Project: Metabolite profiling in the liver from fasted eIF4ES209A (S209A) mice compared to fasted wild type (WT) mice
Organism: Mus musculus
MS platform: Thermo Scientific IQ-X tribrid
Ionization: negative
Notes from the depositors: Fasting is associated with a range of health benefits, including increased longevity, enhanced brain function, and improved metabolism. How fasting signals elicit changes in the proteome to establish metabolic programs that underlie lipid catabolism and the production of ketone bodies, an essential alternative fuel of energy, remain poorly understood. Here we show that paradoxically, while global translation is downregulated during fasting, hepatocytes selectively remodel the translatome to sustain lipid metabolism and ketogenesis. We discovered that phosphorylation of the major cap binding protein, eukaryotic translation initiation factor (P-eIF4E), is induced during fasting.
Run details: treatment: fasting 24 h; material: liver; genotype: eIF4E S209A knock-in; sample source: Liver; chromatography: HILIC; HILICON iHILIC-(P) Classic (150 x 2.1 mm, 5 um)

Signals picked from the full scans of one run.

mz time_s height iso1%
195.051 248 2.9e4 -
194.906 248 2.4e4 -
206.082 248 2.0e4 -
233.093 248 1.2e4 -
97.030 248 1.2e4 -
165.041 248 1.2e4 -
77.014 248 1.1e4 -
82.954 248 9.6e3 -
269.078 248 9.4e3 -
512.269 248 9.0e3 -
111.045 248 8.9e3 -
141.019 248 8.8e3 -
320.122 248 7.6e3 -
112.015 250 7.3e4 -
96.020 250 4.2e4 -
518.181 250 1.4e4 -
89.027 250 1.4e4 -
282.135 250 1.2e4 -
139.026 250 9.3e3 -
166.062 250 8.2e3 -
171.052 252 7.6e4 -
350.109 252 6.0e4 13
570.194 252 1.6e4 -
413.156 252 1.3e4 -
111.014 252 8.7e3 -
306.058 253 1.1e5 12
235.039 253 7.7e4 8
170.997 253 5.3e4 -
131.010 253 2.4e4 -
333.058 253 2.0e4 -
481.194 253 1.5e4 -
243.043 253 1.2e4 -
375.079 253 9.8e3 -
164.058 253 8.8e3 -
502.223 253 8.6e3 -
230.115 255 8.6e4 9
263.077 255 7.4e4 12
360.105 255 5.2e4 13
271.057 255 5.0e4 13
152.035 255 4.8e4 -
536.210 255 4.4e4 26
172.098 255 4.3e4 -
153.031 255 4.1e4 -
251.079 255 3.3e4 -
244.060 255 3.3e4 -
140.035 255 3.2e4 -
112.017 255 2.3e4 -
495.118 255 2.3e4 -
507.147 255 2.0e4 -
124.007 255 2.0e4 -
237.088 255 1.8e4 -
342.987 255 1.7e4 -
665.238 255 1.7e4 38
117.929 255 1.6e4 -
122.025 255 1.6e4 -
481.157 255 1.5e4 -
189.004 255 1.5e4 -
182.046 255 1.5e4 -
525.088 255 1.3e4 -
132.030 255 1.1e4 -
474.184 255 9.7e3 -
289.068 255 9.3e3 -
285.073 255 7.9e3 -
72.045 255 7.8e3 -
292.140 256 1.2e5 14
130.087 256 8.7e4 7
265.044 256 8.3e4 12
425.125 256 5.2e4 21
509.114 256 4.2e4 -
341.039 256 4.2e4 -
243.051 256 3.7e4 -
192.034 256 2.7e4 -
308.050 256 2.0e4 -
399.079 256 1.9e4 -
111.017 256 1.9e4 -
720.201 256 1.8e4 35
243.081 256 1.7e4 -
116.018 256 1.6e4 -
281.018 256 1.5e4 -
413.168 256 1.1e4 -
243.087 256 1.1e4 -
303.083 256 9.6e3 -
129.014 256 9.4e3 -
160.007 256 9.1e3 -
186.518 256 9.1e3 -
404.077 256 8.6e3 -
259.082 256 8.4e3 -
225.052 256 8.0e3 -
85.029 258 1.2e5 5
371.105 258 8.4e4 -
202.108 258 3.8e4 -
435.089 258 2.7e4 -
618.306 258 2.5e4 30
281.114 258 2.3e4 -
245.139 258 2.0e4 -
132.868 258 1.6e4 -
244.119 258 1.6e4 -
161.009 258 1.4e4 -
134.865 258 1.2e4 -
525.184 258 9.1e3 -
